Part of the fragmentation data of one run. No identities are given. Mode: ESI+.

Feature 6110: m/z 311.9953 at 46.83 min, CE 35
(175.0802, 3%) (177.0157, 11%) (179.0349, 4%) (180.0871, 4%) (182.1806, 3%) (201.9483, 10%) (203.9236, 40%) (205.0309, 7%) (206.1104, 10%) (208.1411, 8%) (209.1509, 9%) (210.0769, 10%) (211.1725, 14%) (241.9848, 4%) (244.0727, 24%) (245.2427, 17%) (246.1154, 100%) (247.1380, 43%) (248.0609, 30%) (249.1067, 8%) (267.8990, 27%) (268.9904, 24%) (269.9285, 61%) (270.9681, 3%) (282.0036, 71%) (283.0421, 29%) (283.9871, 96%) (285.0996, 11%)

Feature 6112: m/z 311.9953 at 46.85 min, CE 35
(177.1521, 12%) (178.1069, 3%) (179.0857, 4%) (180.0899, 5%) (202.0895, 7%) (203.2344, 5%) (204.0359, 37%) (205.1463, 8%) (206.1520, 11%) (208.0810, 10%) (209.0547, 10%) (210.0428, 10%) (211.0837, 12%) (218.1062, 4%) (244.1302, 22%) (245.2439, 19%) (246.1075, 99%) (247.0801, 48%) (248.1211, 34%) (249.0823, 9%) (267.9513, 23%) (269.0295, 17%) (269.9365, 60%) (271.0397, 6%) (281.9460, 63%) (283.0010, 34%) (283.9998, 100%) (285.0859, 12%)

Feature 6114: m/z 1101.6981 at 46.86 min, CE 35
(339.1765, 4%) (357.0784, 3%) (485.3017, 13%) (486.2195, 9%) (487.2627, 3%) (504.1721, 3%) (514.2128, 3%) (536.3052, 4%) (607.3323, 8%) (608.3129, 3%) (632.3118, 4%) (647.2571, 21%) (648.2867, 9%) (665.2162, 100%) (666.2594, 40%) (667.3704, 7%) (745.4418, 2%) (746.2850, 3%) (834.3212, 6%) (859.3373, 4%) (891.3025, 5%) (892.2863, 16%) (893.3256, 9%) (1043.4015, 39%) (1044.5486, 26%) (1083.5356, 24%) (1084.5527, 15%) (1085.5984, 6%)

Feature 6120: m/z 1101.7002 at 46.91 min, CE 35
(339.1543, 5%) (357.1998, 2%) (391.2167, 3%) (485.2972, 12%) (486.2828, 8%) (504.2899, 5%) (514.2128, 3%) (536.2718, 3%) (598.4136, 2%) (607.3077, 6%) (632.3433, 3%) (647.2662, 22%) (648.3276, 5%) (665.2242, 100%) (666.2372, 21%) (745.2217, 3%) (834.3434, 5%) (859.4489, 2%) (891.4100, 5%) (892.3409, 12%) (971.3818, 3%) (988.5016, 3%) (1043.3922, 36%) (1044.4589, 7%) (1065.4064, 2%) (1082.6825, 3%) (1083.6129, 20%) (1084.5286, 9%)

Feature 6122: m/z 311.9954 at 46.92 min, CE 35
(176.1454, 3%) (177.0684, 8%) (180.0802, 3%) (202.0846, 7%) (203.0955, 5%) (203.9830, 28%) (205.0334, 9%) (206.0397, 11%) (208.1548, 5%) (209.1273, 11%) (210.0755, 10%) (211.0594, 11%) (227.0909, 3%) (242.0842, 4%) (244.0796, 12%) (245.0401, 12%) (246.0668, 80%) (247.0478, 54%) (248.1034, 35%) (249.1711, 7%) (267.9933, 14%) (269.0051, 23%) (269.9341, 64%) (270.8834, 5%) (281.9771, 34%) (282.9870, 37%) (283.9782, 100%) (285.1241, 11%)

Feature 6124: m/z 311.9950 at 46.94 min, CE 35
(177.1479, 12%) (179.1017, 4%) (180.2133, 3%) (202.0537, 7%) (203.1880, 5%) (204.0053, 32%) (205.0567, 8%) (206.0145, 13%) (208.0973, 5%) (209.0735, 9%) (210.0302, 9%) (211.1259, 9%) (218.1118, 3%) (242.0612, 4%) (244.0289, 10%) (245.0737, 19%) (246.0272, 91%) (247.0559, 47%) (248.0293, 34%) (249.1616, 7%) (267.8567, 12%) (269.0288, 26%) (269.9483, 62%) (271.0390, 5%) (281.9519, 41%) (282.9997, 35%) (284.0277, 100%) (285.1465, 12%)

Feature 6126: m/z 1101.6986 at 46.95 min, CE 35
(339.2336, 7%) (485.2740, 13%) (486.2656, 8%) (504.1854, 4%) (514.2703, 2%) (536.2941, 3%) (607.3872, 11%) (632.3511, 5%) (647.3151, 24%) (648.4160, 7%) (665.2760, 100%) (666.2953, 24%) (745.1999, 3%) (746.2496, 3%) (834.2590, 7%) (859.4493, 4%) (875.4802, 3%) (891.4502, 3%) (892.4062, 14%) (971.4242, 2%) (988.6000, 3%) (1043.4478, 33%) (1044.4642, 7%) (1063.0492, 2%) (1064.3479, 3%) (1073.5531, 3%) (1083.5764, 25%) (1084.5835, 9%)

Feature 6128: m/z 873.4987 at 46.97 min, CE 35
(363.2034, 4%) (419.1874, 3%) (497.2811, 12%) (498.3587, 2%) (523.2596, 4%) (533.2876, 54%) (534.2433, 13%) (549.3602, 2%) (551.4467, 2%) (565.2917, 2%) (581.2559, 100%) (582.2819, 27%) (583.2731, 2%) (593.2463, 3%) (611.3361, 4%) (643.1873, 2%) (644.0764, 2%) (675.4109, 2%) (711.5556, 4%) (712.6679, 2%) (772.9617, 4%) (789.3698, 6%) (790.4639, 3%) (813.4716, 2%) (815.4899, 4%) (841.3572, 2%) (854.2932, 1%) (855.5573, 1%)

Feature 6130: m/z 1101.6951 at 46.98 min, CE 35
(339.2204, 7%) (485.2727, 11%) (486.2533, 12%) (504.3384, 4%) (536.1667, 3%) (598.3047, 4%) (607.3466, 8%) (632.3292, 4%) (637.1274, 2%) (647.2894, 21%) (648.3031, 8%) (665.2524, 100%) (666.3136, 26%) (745.2778, 3%) (834.0950, 6%) (859.2990, 5%) (874.4506, 2%) (891.2786, 5%) (892.3566, 13%) (970.4456, 2%) (1043.3811, 29%) (1044.4850, 9%) (1063.9481, 3%) (1064.6475, 5%) (1073.6644, 3%) (1081.6852, 2%) (1083.4558, 28%) (1084.5414, 11%)

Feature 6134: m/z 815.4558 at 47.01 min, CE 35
(305.2039, 2%) (361.1438, 1%) (397.2809, 2%) (439.8978, 1%) (453.1495, 3%) (505.2404, 5%) (521.1810, 2%) (523.2267, 100%) (524.2586, 23%) (533.2123, 59%) (534.2220, 18%) (551.3193, 1%) (635.4547, 1%) (653.4492, 3%) (654.3417, 1%) (687.3416, 1%) (689.4160, 3%) (745.4003, 5%) (746.4073, 3%) (795.3597, 1%)

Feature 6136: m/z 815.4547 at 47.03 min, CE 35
(305.1495, 2%) (361.2674, 1%) (397.2165, 2%) (453.2359, 3%) (505.2949, 3%) (523.2661, 100%) (524.3007, 21%) (533.2220, 61%) (534.2161, 14%) (537.3517, 1%) (635.3277, 1%) (653.3900, 4%) (654.4431, 2%) (687.3072, 2%) (689.4250, 2%) (745.2802, 5%) (746.3370, 2%)

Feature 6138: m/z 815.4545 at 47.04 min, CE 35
(305.2299, 1%) (315.2872, 1%) (397.3031, 2%) (453.3151, 2%) (505.4518, 1%) (523.2379, 100%) (524.2261, 23%) (533.2697, 55%) (534.2953, 13%) (653.4211, 3%) (654.3817, 1%) (687.3964, 2%) (689.2399, 2%) (745.3268, 4%) (746.4797, 2%)

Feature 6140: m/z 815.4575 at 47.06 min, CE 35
(397.1925, 2%) (453.1888, 2%) (523.2567, 100%) (524.3571, 19%) (533.2231, 53%) (534.3090, 13%) (635.4703, 1%) (653.4167, 3%) (689.4530, 2%) (745.3000, 4%) (746.5422, 2%)

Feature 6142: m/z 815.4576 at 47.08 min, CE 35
(305.2700, 1%) (361.3680, 1%) (395.2664, 1%) (397.3009, 2%) (453.3617, 3%) (505.2686, 1%) (523.2723, 100%) (524.3553, 19%) (533.3102, 56%) (534.2975, 12%) (653.3707, 2%) (654.3925, 1%) (687.3778, 1%) (689.4231, 1%) (745.4089, 4%) (746.4875, 2%)

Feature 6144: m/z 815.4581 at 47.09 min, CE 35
(305.1960, 1%) (315.2820, 1%) (397.1785, 2%) (453.2534, 2%) (505.3493, 2%) (523.2798, 100%) (524.2465, 20%) (533.2655, 62%) (534.3594, 12%) (653.3994, 3%) (654.3606, 1%) (745.4104, 4%) (746.4275, 1%)

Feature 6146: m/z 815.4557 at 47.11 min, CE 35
(305.2812, 2%) (361.2689, 2%) (397.1907, 2%) (453.1296, 3%) (505.2915, 2%) (523.2141, 100%) (524.2395, 20%) (533.2732, 52%) (534.3224, 12%) (551.1254, 2%) (653.4293, 3%) (654.3615, 2%) (687.5038, 1%) (688.5629, 1%) (689.5427, 2%) (745.4252, 4%) (746.3510, 2%)

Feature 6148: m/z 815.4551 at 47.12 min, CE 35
(305.2354, 1%) (397.1364, 2%) (453.2481, 3%) (505.2181, 4%) (506.3852, 2%) (523.2590, 100%) (524.3762, 21%) (533.2821, 64%) (534.2980, 12%) (551.3803, 2%) (653.3651, 4%) (687.4199, 1%) (689.5331, 2%) (745.3910, 4%) (746.4330, 1%)

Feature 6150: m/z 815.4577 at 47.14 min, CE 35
(315.2632, 2%) (397.1451, 2%) (453.3022, 2%) (505.1517, 7%) (506.1805, 3%) (521.5415, 1%) (523.2312, 100%) (524.2980, 22%) (533.2346, 58%) (534.3217, 12%) (653.5049, 2%) (687.2318, 1%) (689.3812, 3%) (745.4801, 4%) (746.3262, 1%)

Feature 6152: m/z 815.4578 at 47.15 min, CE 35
(305.1637, 1%) (315.1177, 1%) (361.2478, 1%) (397.2771, 2%) (453.2552, 2%) (505.2448, 14%) (506.2632, 4%) (521.2468, 2%) (523.1824, 100%) (524.2035, 24%) (533.2639, 59%) (534.2624, 11%) (549.3374, 2%) (551.3351, 3%) (653.4332, 4%) (654.5011, 1%) (687.4547, 2%) (689.3646, 2%) (745.3306, 6%) (746.3353, 3%)

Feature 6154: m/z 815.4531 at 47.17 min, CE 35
(305.2932, 1%) (315.2168, 1%) (397.2825, 2%) (453.1431, 2%) (505.2293, 23%) (506.2938, 4%) (521.1655, 2%) (523.2603, 100%) (524.3010, 21%) (533.2547, 49%) (534.3701, 11%) (549.3696, 4%) (551.2463, 6%) (552.2609, 1%) (653.3745, 4%) (687.2468, 2%) (745.3633, 4%) (746.4427, 2%)

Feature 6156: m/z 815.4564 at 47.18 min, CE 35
(397.3261, 2%) (416.9155, 1%) (440.0450, 2%) (453.2683, 3%) (489.3362, 2%) (505.2218, 54%) (506.2650, 11%) (521.1543, 4%) (523.2041, 100%) (524.1948, 20%) (533.2476, 56%) (534.2191, 15%) (549.2100, 6%) (550.2111, 2%) (551.3141, 13%) (552.1984, 4%) (635.2717, 1%) (653.4023, 6%) (654.6215, 1%) (687.4871, 2%) (689.3428, 3%) (745.2780, 4%) (746.1357, 1%) (797.2006, 1%)

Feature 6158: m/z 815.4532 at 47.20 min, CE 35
(305.2443, 2%) (371.3192, 2%) (396.7233, 2%) (437.7259, 1%) (453.2194, 4%) (489.2939, 2%) (505.2884, 85%) (506.2751, 19%) (507.3533, 3%) (521.3350, 6%) (523.2313, 100%) (524.3688, 18%) (533.2246, 56%) (534.1920, 15%) (549.2133, 11%) (550.2161, 3%) (551.2390, 22%) (552.2733, 5%) (633.4320, 1%) (635.2029, 1%) (653.4307, 6%) (654.4771, 1%) (687.4579, 2%) (689.4343, 2%) (715.1877, 1%) (745.3307, 4%) (746.2870, 3%) (797.2560, 1%)

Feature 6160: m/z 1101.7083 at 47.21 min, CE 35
(339.1092, 6%) (391.2141, 2%) (485.2806, 11%) (486.2935, 9%) (504.2937, 4%) (514.1877, 4%) (607.3096, 10%) (608.3867, 3%) (632.2936, 4%) (637.3059, 3%) (647.2546, 19%) (648.2745, 6%) (665.2236, 100%) (666.3047, 25%) (745.2167, 3%) (834.3590, 4%) (859.4879, 2%) (874.4022, 2%) (891.5573, 7%) (892.3849, 13%) (988.4799, 3%) (1042.7738, 3%) (1043.3925, 32%) (1044.4187, 7%) (1063.2773, 2%) (1081.5724, 2%) (1083.5106, 25%) (1084.5085, 8%)

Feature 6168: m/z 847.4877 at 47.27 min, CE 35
(505.2570, 13%) (506.2941, 3%) (507.3385, 3%) (523.2454, 10%) (524.2183, 2%) (533.3092, 4%) (537.2526, 100%) (538.3473, 21%) (551.2384, 41%) (552.2587, 9%) (553.2941, 7%) (555.4018, 3%) (565.2931, 8%) (566.4467, 1%) (581.4144, 4%) (582.4911, 2%) (583.3179, 2%) (685.4333, 4%) (749.4481, 2%) (772.1345, 2%) (777.5497, 2%) (801.0210, 1%) (809.4619, 2%) (814.6068, 1%) (817.5239, 1%) (829.5945, 80%) (830.4949, 6%) (836.4983, 1%)

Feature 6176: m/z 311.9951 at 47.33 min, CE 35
(175.1357, 4%) (177.0472, 11%) (182.1375, 4%) (202.0674, 9%) (204.1384, 35%) (205.0473, 5%) (206.0651, 8%) (208.0828, 5%) (209.0416, 8%) (210.0805, 7%) (211.0938, 10%) (218.1109, 4%) (239.9770, 4%) (242.0190, 4%) (244.0393, 26%) (245.0332, 13%) (246.0307, 100%) (247.0264, 35%) (248.0423, 30%) (249.0084, 7%) (267.9141, 25%) (268.9561, 13%) (269.9471, 45%) (271.0070, 4%) (281.9820, 72%) (283.0311, 28%) (284.0256, 68%) (285.1352, 9%)

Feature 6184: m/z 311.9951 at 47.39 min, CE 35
(177.0169, 11%) (178.0878, 4%) (179.0230, 3%) (182.1504, 3%) (202.0885, 3%) (203.9515, 27%) (204.9802, 9%) (206.0150, 11%) (208.2003, 5%) (209.2256, 8%) (210.1546, 11%) (211.1648, 8%) (218.0831, 4%) (241.9902, 3%) (244.0735, 13%) (245.0557, 13%) (246.0239, 90%) (247.0534, 52%) (248.0645, 36%) (249.1825, 8%) (267.9631, 13%) (268.8866, 18%) (269.9260, 69%) (271.0096, 6%) (282.0182, 30%) (282.9842, 42%) (283.9597, 100%) (285.0436, 14%)

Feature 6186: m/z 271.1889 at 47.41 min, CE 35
(139.9160, 2%) (159.1776, 7%) (166.1605, 8%) (168.2129, 9%) (176.1887, 9%) (177.9642, 2%) (179.0964, 7%) (181.0767, 2%) (189.1887, 3%) (204.1248, 48%) (205.0398, 16%) (206.0564, 28%) (206.9318, 5%) (208.1020, 4%) (216.1838, 4%) (218.8533, 7%) (227.1408, 2%) (227.9589, 4%) (229.0829, 8%) (229.9759, 12%) (230.9835, 2%) (242.0335, 100%) (244.0322, 12%) (247.7190, 3%) (252.3001, 4%) (259.9755, 7%)

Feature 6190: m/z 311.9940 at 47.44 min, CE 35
(177.1174, 12%) (179.1183, 4%) (182.1552, 3%) (202.0902, 5%) (203.0485, 3%) (204.0371, 33%) (205.0259, 7%) (206.0513, 10%) (208.1983, 5%) (209.1334, 7%) (210.0560, 9%) (211.1144, 16%) (212.0898, 3%) (242.0468, 2%) (244.0407, 8%) (245.2213, 18%) (246.0966, 76%) (247.0751, 41%) (248.0378, 39%) (249.0481, 11%) (268.0791, 8%) (269.1228, 25%) (269.9962, 59%) (271.0444, 7%) (282.0416, 19%) (283.0729, 42%) (284.0181, 100%) (285.1136, 12%)

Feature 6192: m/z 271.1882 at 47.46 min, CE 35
(120.8775, 6%) (133.0725, 13%) (142.1707, 6%) (164.0286, 13%) (165.9703, 8%) (168.0282, 27%) (174.1574, 21%) (187.1015, 15%) (196.9559, 4%) (203.9229, 97%) (205.2445, 26%) (206.0650, 71%) (210.0954, 4%) (222.8778, 6%) (224.0279, 28%) (225.0574, 6%) (230.2623, 33%) (230.9203, 38%) (242.1317, 100%) (242.9508, 22%) (243.8375, 28%) (246.0900, 8%) (246.9577, 22%) (253.1849, 23%) (254.1948, 57%) (256.1183, 9%)

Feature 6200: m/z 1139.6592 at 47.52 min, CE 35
(879.3040, 1%) (914.5067, 1%) (1010.4663, 3%) (1011.5535, 2%) (1053.4818, 3%) (1054.5225, 1%) (1079.7382, 4%) (1081.5703, 100%) (1082.6481, 55%) (1083.6324, 2%) (1092.1599, 1%) (1093.2317, 1%) (1101.1206, 1%) (1109.7095, 1%) (1111.6737, 2%) (1112.7509, 2%) (1119.6998, 2%) (1121.0928, 7%) (1121.7471, 28%) (1122.6277, 23%) (1123.6930, 1%)

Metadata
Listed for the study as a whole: Arabidopsis thaliana, blank sample
Mass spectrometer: LTQ-FT (Thermo Fisher Scientific)
This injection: ecotype: Col-0; organism: Arabidopsis thaliana; genotype: wild-type; tissue: leaf
Data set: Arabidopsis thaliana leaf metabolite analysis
